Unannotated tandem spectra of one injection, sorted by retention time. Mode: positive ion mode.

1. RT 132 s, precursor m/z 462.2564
mz,intensity
116.074,22
152.075,9
157.138,9
170.085,17
188.096,100
189.098,10
206.107,24
212.134,36
230.143,19
235.149,83
236.151,11
237.163,9
263.145,42
265.161,25
283.173,93
284.176,14
293.157,8
301.184,24
311.168,15
319.194,9
378.212,22
408.223,9

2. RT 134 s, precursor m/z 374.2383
mz,intensity
76.042,3
84.047,10
85.033,3
86.099,12
98.099,10
102.059,9
105.036,3
116.073,3
128.109,3
130.055,11
141.068,3
144.075,5
144.105,100
145.110,10
148.063,16
149.064,16
153.059,3
184.046,18
195.117,4
197.134,15
230.146,3
257.193,4

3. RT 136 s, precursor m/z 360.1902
mz,intensity
84.084,6
86.098,8
98.063,4
105.036,91
106.040,10
110.075,9
125.063,5
126.061,7
129.104,5
134.048,4
149.069,5
151.044,4
153.057,4
154.089,5
163.080,100
164.084,14
181.054,8
182.090,6
185.087,9
197.099,4
200.095,5

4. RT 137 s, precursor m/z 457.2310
mz,intensity
116.074,18
121.069,12
136.080,61
187.082,13
188.097,26
210.117,20
212.134,14
214.092,30
218.086,13
235.150,15
258.143,13
262.113,18
280.126,57
283.171,22
295.172,13
313.095,12
327.181,13
373.186,100
374.191,22
403.197,15
421.207,51
422.212,12

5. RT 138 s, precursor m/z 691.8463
mz,intensity
86.099,10
120.068,11
145.054,11
196.138,37
212.135,10
217.087,12
230.145,14
245.083,15
277.199,24
307.212,13
317.190,14
471.186,12
568.794,99
569.295,61
569.800,17
574.802,17
583.801,100
584.305,47
584.804,26
590.249,33
592.809,16
601.810,14

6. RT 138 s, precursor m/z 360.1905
mz,intensity
84.047,5
86.099,14
102.059,5
105.036,85
106.040,6
126.057,7
128.111,5
129.106,5
130.058,5
137.059,5
140.050,8
149.063,8
153.059,10
155.073,5
163.080,100
164.081,10
171.070,6
181.054,67
185.083,5
200.101,5
213.133,5

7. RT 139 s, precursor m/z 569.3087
mz,intensity
86.099,3
164.111,12
186.118,3
196.139,14
210.118,6
212.134,3
217.124,3
230.145,6
245.193,10
277.198,6
323.206,100
324.209,20
325.215,3
353.218,13
354.221,3
371.228,14
372.232,3
389.240,9
392.202,2
447.247,2
533.287,5
551.297,3

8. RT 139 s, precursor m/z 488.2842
mz,intensity
86.100,48
129.106,7
130.053,30
147.080,100
147.119,7
148.082,9
156.083,11
201.129,51
212.134,8
213.131,18
217.127,7
229.124,45
230.145,28
231.146,8
248.155,8
260.168,21
261.166,10
280.126,16
298.135,10
311.202,9
472.245,7
488.286,9

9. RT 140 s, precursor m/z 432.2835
mz,intensity
81.036,10
84.084,4
86.100,17
97.030,4
116.073,10
127.043,5
155.122,4
157.066,5
158.122,7
166.127,43
167.130,8
183.119,4
184.138,100
185.142,10
202.149,24
203.072,7
230.145,6
245.196,8
279.212,8
297.227,4
350.194,6
396.261,4

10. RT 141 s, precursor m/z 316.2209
mz,intensity
81.071,2
84.083,3
102.095,22
105.037,38
106.040,3
115.042,2
123.121,9
128.110,3
149.064,100
150.067,10
316.221,5

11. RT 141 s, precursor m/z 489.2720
mz,intensity
86.099,26
129.106,77
130.054,17
147.081,47
150.097,25
180.106,19
198.119,28
201.128,41
212.134,22
213.130,19
216.129,55
217.124,100
229.124,23
230.145,76
248.156,24
263.181,22
279.142,26
307.139,17
311.206,31
436.185,32
447.249,28
466.197,20

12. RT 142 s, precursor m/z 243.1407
mz,intensity
69.072,6
84.047,100
86.099,55
87.103,5
105.034,3
109.066,3
113.065,3
129.070,14
132.105,18
135.087,4
197.132,9

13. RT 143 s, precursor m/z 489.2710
mz,intensity
70.069,22
86.099,19
129.106,97
198.117,36
201.130,16
212.135,27
216.128,53
217.124,100
225.128,16
230.145,78
248.155,25
259.102,18
263.182,28
279.144,38
291.176,21
307.139,31
309.153,18
311.207,34
337.147,20
436.181,30
447.248,24
447.752,16

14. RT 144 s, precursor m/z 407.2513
mz,intensity
86.099,15
128.111,8
132.106,6
164.112,44
168.107,11
186.118,8
194.123,14
196.139,28
210.118,13
212.134,43
230.145,100
231.148,12
245.193,11
258.141,7
277.199,13
323.206,97
324.209,17
325.219,7
353.217,16
371.229,40
372.233,7
389.240,7

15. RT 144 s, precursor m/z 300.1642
mz,intensity
85.042,10
96.084,5
113.037,3
113.111,19
124.077,2
141.106,100
142.110,6
155.124,2
169.102,15
211.114,48
212.117,5

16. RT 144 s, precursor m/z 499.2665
mz,intensity
86.099,27
97.031,7
101.074,7
129.106,19
143.121,100
144.126,12
171.118,35
201.129,29
225.130,15
227.109,7
229.126,9
231.105,7
255.142,13
286.148,28
302.143,12
335.180,7
336.166,12
348.166,15
353.193,16
366.179,8
383.205,14
496.289,9

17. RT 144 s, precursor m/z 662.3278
mz,intensity
145.054,13
199.114,24
221.135,33
227.108,34
231.105,13
251.146,21
259.098,18
284.131,13
302.143,100
303.146,15
364.162,15
415.224,16
430.225,38
430.726,19
445.231,17
448.239,17
500.250,14
529.269,24
529.770,16
544.274,16
581.309,15
611.324,18

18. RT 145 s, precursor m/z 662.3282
mz,intensity
171.118,17
199.115,24
221.135,35
227.108,34
231.103,21
251.146,33
259.100,21
279.141,18
302.143,100
364.161,21
383.204,16
385.258,16
415.223,35
430.226,44
430.727,25
439.233,18
445.236,24
448.238,22
529.264,17
538.273,17
581.307,20
611.325,19

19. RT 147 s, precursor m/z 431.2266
mz,intensity
84.084,10
86.100,100
87.103,9
112.042,15
116.074,75
117.078,9
127.126,11
129.069,16
155.122,30
157.066,26
169.137,17
173.134,8
175.076,36
183.118,41
184.141,10
185.060,25
197.134,18
203.072,52
229.161,29
230.147,16
270.154,14
298.148,13

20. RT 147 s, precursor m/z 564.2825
mz,intensity
70.068,4
86.099,7
164.111,16
194.121,3
196.138,21
199.113,7
210.119,7
212.133,4
217.124,41
218.128,5
230.145,11
245.192,13
277.200,6
323.206,100
353.218,16
371.229,18
389.241,11
392.203,3
533.288,5
551.298,3
552.248,8
553.251,3

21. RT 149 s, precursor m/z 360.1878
mz,intensity
86.099,20
100.113,4
102.057,10
105.037,26
110.101,3
116.074,8
124.041,5
128.111,100
129.113,5
130.055,11
163.080,22
164.084,6
167.075,5
184.139,9
187.077,9
191.076,3
208.102,6
209.063,3
215.145,9
243.143,4
247.098,5
271.138,4

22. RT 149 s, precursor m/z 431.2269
mz,intensity
84.085,5
86.099,100
87.103,5
112.043,15
116.074,100
117.079,9
129.069,20
130.053,12
157.066,16
166.124,6
173.133,9
175.076,41
176.088,10
178.076,6
185.061,36
197.136,10
203.073,53
204.077,6
229.160,26
270.152,26
288.166,7
298.147,16

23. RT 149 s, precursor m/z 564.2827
mz,intensity
86.099,7
133.065,5
164.111,16
194.123,5
196.138,27
199.113,12
210.118,9
212.134,5
217.125,23
230.144,16
245.194,14
251.132,46
252.135,7
283.138,5
323.206,100
335.206,4
337.115,7
353.217,27
371.230,20
389.240,17
392.204,5
533.290,7

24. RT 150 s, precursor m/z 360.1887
mz,intensity
70.067,9
81.037,17
84.085,13
86.099,33
102.058,31
105.037,52
110.073,10
116.074,15
128.110,100
129.112,10
130.055,21
139.053,55
163.080,60
166.127,77
167.049,38
181.064,12
184.138,80
202.151,11
209.062,87
215.145,17
227.072,26
325.225,11

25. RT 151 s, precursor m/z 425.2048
mz,intensity
86.099,5
116.074,24
120.084,20
132.084,6
144.085,5
162.096,7
171.086,7
198.098,24
228.108,8
236.111,8
242.109,8
244.102,6
246.120,19
263.147,18
264.132,100
265.135,17
341.160,52
342.164,14
371.170,5
389.182,57
390.185,16
407.191,10

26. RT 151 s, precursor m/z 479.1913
mz,intensity
115.042,16
133.054,17
153.060,23
167.074,52
170.062,17
178.067,34
181.091,13
182.062,16
185.087,94
194.062,79
195.070,27
197.086,79
209.087,100
210.091,21
221.084,13
227.098,65
228.102,12
251.098,27
251.135,41
263.100,28
281.111,36
297.152,29

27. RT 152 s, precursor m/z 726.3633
mz,intensity
86.099,21
133.065,41
181.103,30
199.114,100
200.118,16
235.115,17
246.152,42
255.141,27
270.190,20
283.137,78
284.207,29
312.200,44
368.229,47
396.224,42
402.247,56
444.261,55
480.262,50
492.260,21
510.273,39
528.283,46
564.306,24
726.364,30

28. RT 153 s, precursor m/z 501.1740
mz,intensity
86.100,13
110.074,7
114.094,7
116.073,7
129.106,14
130.090,6
133.066,14
136.081,8
143.124,7
156.085,6
171.118,11
174.119,14
181.104,6
185.083,6
185.131,6
195.117,13
199.114,12
213.128,6
215.144,6
219.121,10
223.116,8
501.173,100

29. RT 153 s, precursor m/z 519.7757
mz,intensity
84.084,21
86.100,13
116.074,65
129.106,100
150.096,14
180.108,15
201.130,12
216.129,19
229.124,14
242.194,14
244.172,15
279.142,34
307.138,33
309.153,23
337.150,25
358.172,12
396.724,34
397.224,22
436.186,48
437.191,15
448.184,11
466.198,33

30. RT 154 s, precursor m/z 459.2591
mz,intensity
86.100,21
101.074,4
116.074,29
140.074,12
158.086,6
159.082,4
168.071,6
171.081,5
185.097,9
187.077,4
189.092,5
203.109,100
204.113,10
217.089,9
229.126,6
229.162,15
231.104,95
232.107,10
257.155,5
283.173,7
311.170,10
330.176,6

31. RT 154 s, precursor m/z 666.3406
mz,intensity
86.100,12
114.095,8
133.066,26
143.121,8
171.118,11
181.103,21
195.119,11
199.114,100
200.116,10
200.146,23
223.116,17
246.151,31
270.189,8
284.206,20
303.174,9
308.207,22
312.200,32
336.205,10
402.248,22
444.260,37
445.261,11
504.280,10

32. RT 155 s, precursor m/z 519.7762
mz,intensity
84.084,19
116.074,75
129.106,100
150.096,14
180.107,16
182.123,12
216.129,19
229.126,14
242.195,13
244.173,18
279.143,41
307.138,35
309.154,24
319.140,12
337.150,24
358.173,12
396.725,32
397.226,18
436.187,59
437.189,14
448.187,11
466.199,30

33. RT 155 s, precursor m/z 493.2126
mz,intensity
86.100,100
87.104,8
88.043,13
130.054,12
150.063,19
157.066,5
158.050,39
159.083,7
166.093,5
183.119,7
185.062,43
201.130,29
203.072,44
230.145,7
231.069,92
232.072,8
251.136,8
263.151,28
298.150,14
311.206,6
316.160,11
344.154,8

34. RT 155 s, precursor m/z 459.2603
mz,intensity
86.100,31
102.057,5
116.075,29
140.075,14
144.069,6
159.082,5
168.071,6
171.082,7
185.098,12
189.093,9
197.133,5
203.109,100
204.113,9
216.129,7
217.089,13
229.162,12
231.105,88
232.107,11
233.157,5
243.141,4
257.158,5
330.176,5

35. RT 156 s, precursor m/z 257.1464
mz,intensity
84.085,3
86.099,5
91.059,7
95.052,4
105.074,33
106.073,3
122.041,8
124.057,5
131.087,3
133.069,40
134.075,3
135.083,4
137.064,100
138.067,7
163.081,3
165.097,8
175.080,3

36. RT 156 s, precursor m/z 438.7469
mz,intensity
70.068,21
84.084,30
86.099,16
116.074,66
129.107,100
133.070,18
137.065,28
150.096,14
165.096,15
180.107,12
198.118,17
213.130,17
216.131,29
225.132,16
230.148,12
259.097,11
279.142,38
307.136,27
309.155,21
337.147,11
355.164,16
436.187,24

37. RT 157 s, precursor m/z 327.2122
mz,intensity
84.083,6
86.097,5
87.046,5
89.063,100
90.066,4
107.075,3
116.074,7
130.092,3
133.090,52
134.076,4
136.079,10
149.070,3
149.097,4
175.104,3
177.118,12
183.117,3
193.136,3
221.137,5
239.146,8
308.185,4
325.164,3
327.211,5

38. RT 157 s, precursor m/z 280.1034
mz,intensity
92.053,34
93.058,4
95.064,4
107.063,2
108.048,58
109.051,5
110.063,5
120.060,2
122.075,8
123.082,4
124.091,100
125.077,4
125.094,8
156.017,50
157.020,4
186.039,15
204.050,63
205.053,7
206.048,3
213.121,21
214.124,3
280.104,3

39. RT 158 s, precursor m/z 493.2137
mz,intensity
86.100,100
88.044,9
150.064,17
158.050,22
185.061,32
198.116,9
201.130,27
203.072,25
212.111,9
216.130,32
230.145,20
231.068,86
232.071,9
251.134,9
263.151,28
263.184,9
298.150,10
311.207,9
316.162,19
344.156,9
406.250,10
454.275,14

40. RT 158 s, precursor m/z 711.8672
mz,intensity
129.106,14
182.124,14
199.114,10
227.110,16
279.143,12
302.145,75
303.148,11
307.139,10
436.186,16
466.198,9
500.253,16
588.816,100
589.317,69
589.817,24
594.814,10
603.821,49
604.323,36
604.824,11
612.826,14
613.329,9
621.833,18
622.333,13

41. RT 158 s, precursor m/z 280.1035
mz,intensity
92.053,36
93.058,4
95.064,5
108.048,56
109.051,5
110.064,6
120.059,2
122.075,8
123.083,3
124.091,100
125.077,4
125.094,8
156.017,50
157.019,5
158.013,3
186.040,13
204.051,61
205.053,6
206.048,3
213.121,20
214.124,3
280.104,3

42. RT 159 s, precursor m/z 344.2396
mz,intensity
84.048,6
84.085,6
86.100,13
89.063,65
105.037,99
106.040,10
116.075,7
128.112,13
130.091,8
133.091,57
145.070,5
163.081,100
164.081,20
166.129,9
177.115,6
181.144,5
183.086,5
184.141,7
185.173,6
186.156,46
187.155,6
188.133,23

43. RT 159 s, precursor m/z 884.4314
mz,intensity
217.125,100
218.129,9
295.103,10
309.119,13
311.133,6
330.214,18
339.130,22
375.152,10
408.192,7
422.207,26
423.209,7
452.219,47
453.219,10
488.241,10
638.326,14
650.303,14
668.339,29
669.340,14
704.361,6
866.420,23
867.422,10
884.433,9

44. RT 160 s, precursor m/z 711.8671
mz,intensity
129.106,17
182.123,15
199.115,14
227.110,17
279.144,15
302.145,82
303.147,11
307.139,14
337.151,10
436.187,21
466.199,10
500.253,17
588.815,100
589.317,69
589.818,23
594.816,10
603.822,48
604.322,33
604.823,11
612.827,11
621.833,15
622.333,11

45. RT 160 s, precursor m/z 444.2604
mz,intensity
72.084,4
86.100,15
114.095,32
116.076,3
125.110,6
133.065,17
143.123,35
144.125,3
153.107,8
171.119,62
172.121,6
181.103,17
185.135,10
199.114,100
200.117,9
213.129,3
229.125,2
246.153,5
284.205,5

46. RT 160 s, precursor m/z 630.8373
mz,intensity
70.068,12
129.107,33
182.123,13
199.114,26
216.130,30
227.110,25
279.143,24
302.145,100
303.147,14
307.139,16
309.155,13
337.151,13
436.186,24
448.188,10
466.198,15
500.254,16
588.815,68
589.317,47
589.820,16
603.820,33
604.323,25
612.825,17

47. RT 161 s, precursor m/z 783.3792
mz,intensity
116.074,17
229.162,38
231.105,18
295.103,46
309.119,49
311.134,21
339.130,85
344.193,21
357.141,19
375.153,26
408.191,31
422.206,67
423.211,18
452.219,100
453.221,24
488.241,19
537.274,54
538.279,18
567.287,74
568.290,23
650.300,19
765.369,35

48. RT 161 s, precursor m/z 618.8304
mz,intensity
116.074,64
129.106,54
182.123,23
199.114,35
295.102,30
307.138,23
309.119,34
311.134,28
314.182,23
339.130,42
357.141,36
375.153,26
422.207,24
436.187,43
438.244,24
452.218,28
466.198,23
495.779,100
496.281,56
510.784,30
511.286,23
528.796,22

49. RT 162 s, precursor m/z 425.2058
mz,intensity
116.074,16
120.084,16
132.085,6
144.085,6
162.096,8
171.087,4
198.097,17
210.098,4
228.108,8
242.111,5
246.121,14
247.127,6
263.148,11
264.132,100
265.134,15
282.141,6
341.161,53
342.164,10
371.172,5
389.183,45
390.187,8
407.196,9

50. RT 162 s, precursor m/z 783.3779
mz,intensity
116.074,19
229.162,36
231.104,18
295.102,47
309.118,43
311.134,19
339.130,76
344.193,19
357.141,16
375.153,26
408.189,29
422.207,66
423.210,19
452.219,100
453.221,24
488.241,18
537.274,53
538.278,16
567.287,72
568.289,21
765.367,33
783.378,17

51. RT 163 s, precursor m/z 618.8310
mz,intensity
116.075,62
129.106,31
229.162,46
231.105,37
281.122,50
295.101,60
309.117,80
311.134,57
313.113,32
329.145,29
339.129,100
347.155,29
357.141,87
375.153,47
422.207,50
436.186,26
452.218,62
470.230,30
478.004,35
495.777,38
540.024,88
558.034,26

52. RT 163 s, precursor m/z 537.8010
mz,intensity
70.069,29
86.100,31
116.075,73
128.112,22
129.106,100
150.097,24
171.118,31
199.114,37
216.129,63
217.128,34
227.183,23
249.096,46
279.141,42
293.168,23
307.138,40
309.155,31
314.180,28
337.116,51
436.187,60
466.200,35
495.779,55
496.280,29

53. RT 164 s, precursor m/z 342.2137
mz,intensity
83.063,4
84.084,8
86.063,20
86.101,17
105.037,86
106.039,8
110.072,6
116.074,19
128.070,5
128.112,72
129.111,12
130.067,6
135.081,5
142.091,4
163.081,100
164.085,10
170.122,11
180.112,6
199.117,5
199.152,43
200.154,6
297.162,4

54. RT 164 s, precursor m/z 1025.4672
mz,intensity
121.032,3
126.059,6
138.059,3
167.039,8
168.070,4
179.040,3
186.082,7
197.051,6
204.093,22
215.062,5
256.091,8
274.101,100
275.105,11
292.112,40
293.116,5
366.153,4
495.201,7
530.300,14
531.306,4
555.258,3
573.271,4
884.469,5

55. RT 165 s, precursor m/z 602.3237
mz,intensity
70.069,4
86.100,5
116.074,6
164.111,2
199.113,4
213.131,7
217.125,100
218.129,11
227.110,17
245.121,12
246.124,2
255.106,28
256.109,4
273.117,21
274.120,3
330.214,5
357.193,13
358.196,3
368.196,3
386.207,3
387.208,4
405.216,3

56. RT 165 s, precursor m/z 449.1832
mz,intensity
86.101,4
110.075,5
116.074,3
128.110,3
130.070,20
131.070,3
146.063,4
156.086,7
159.096,6
183.098,26
184.082,92
185.085,11
187.075,3
188.077,9
229.105,100
230.108,15
231.113,2
243.120,2
245.087,5
257.102,4
271.116,4
281.102,5

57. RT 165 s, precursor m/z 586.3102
mz,intensity
70.069,4
86.100,7
116.074,7
151.091,16
197.099,13
213.130,100
214.132,10
215.091,12
217.126,6
231.071,4
233.103,7
243.088,36
244.090,8
255.108,4
261.099,21
337.186,5
346.192,28
347.193,4
356.175,5
374.188,14
403.221,7
565.278,4

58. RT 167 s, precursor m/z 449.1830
mz,intensity
86.100,10
110.074,4
116.075,6
129.110,4
130.069,26
146.064,9
156.085,8
159.096,5
167.073,4
183.098,29
184.082,75
185.085,8
188.077,9
229.105,100
230.107,13
245.085,4
256.165,7
257.097,5
271.114,4
281.103,5
313.234,5
449.186,6

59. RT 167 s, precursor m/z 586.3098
mz,intensity
70.068,4
86.100,4
116.075,6
126.059,3
151.091,15
197.098,10
201.130,3
213.130,100
214.133,12
215.092,13
217.126,7
233.103,9
243.088,33
244.092,4
261.098,18
262.099,4
328.188,3
346.190,27
347.196,5
356.178,3
374.187,13
403.222,5

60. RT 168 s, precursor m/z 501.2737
mz,intensity
86.100,17
98.064,7
102.059,7
116.074,38
117.079,3
129.107,3
143.088,3
183.085,5
199.115,17
211.080,3
227.110,100
228.113,14
229.163,13
237.097,4
245.122,33
246.125,4
255.106,91
256.109,17
273.117,47
274.120,7
368.195,7
386.204,4

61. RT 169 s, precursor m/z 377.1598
mz,intensity
84.085,10
86.100,14
105.039,7
110.076,11
116.075,23
128.111,7
129.105,7
136.081,8
149.065,20
167.073,6
172.093,20
181.103,7
205.100,7
207.070,9
216.085,12
218.097,9
243.096,100
244.077,7
244.104,9
259.129,8
359.150,7
377.162,27

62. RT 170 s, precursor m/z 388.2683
mz,intensity
86.100,2
87.047,5
89.063,100
90.066,5
100.025,2
107.075,2
114.095,5
128.111,4
133.091,90
134.094,6
146.033,4
177.119,28
178.123,3
219.168,2
221.146,4
243.088,3
283.186,3
327.213,3
371.240,12

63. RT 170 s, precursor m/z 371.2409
mz,intensity
70.069,5
86.099,3
87.047,6
89.063,100
90.067,8
99.048,2
107.075,3
108.048,4
116.074,3
126.058,4
130.092,3
131.075,2
133.091,77
134.097,3
143.089,2
149.067,3
175.125,2
177.118,16
195.128,3
221.138,2
283.188,2
355.173,2

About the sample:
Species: Homo sapiens
Acquired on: maXis
Preparation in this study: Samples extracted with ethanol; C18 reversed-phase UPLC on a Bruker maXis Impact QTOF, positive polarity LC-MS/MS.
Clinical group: healthy late preterm infant
Method: C18 RP-UPLC maXis Impact positive mode
Material: feces
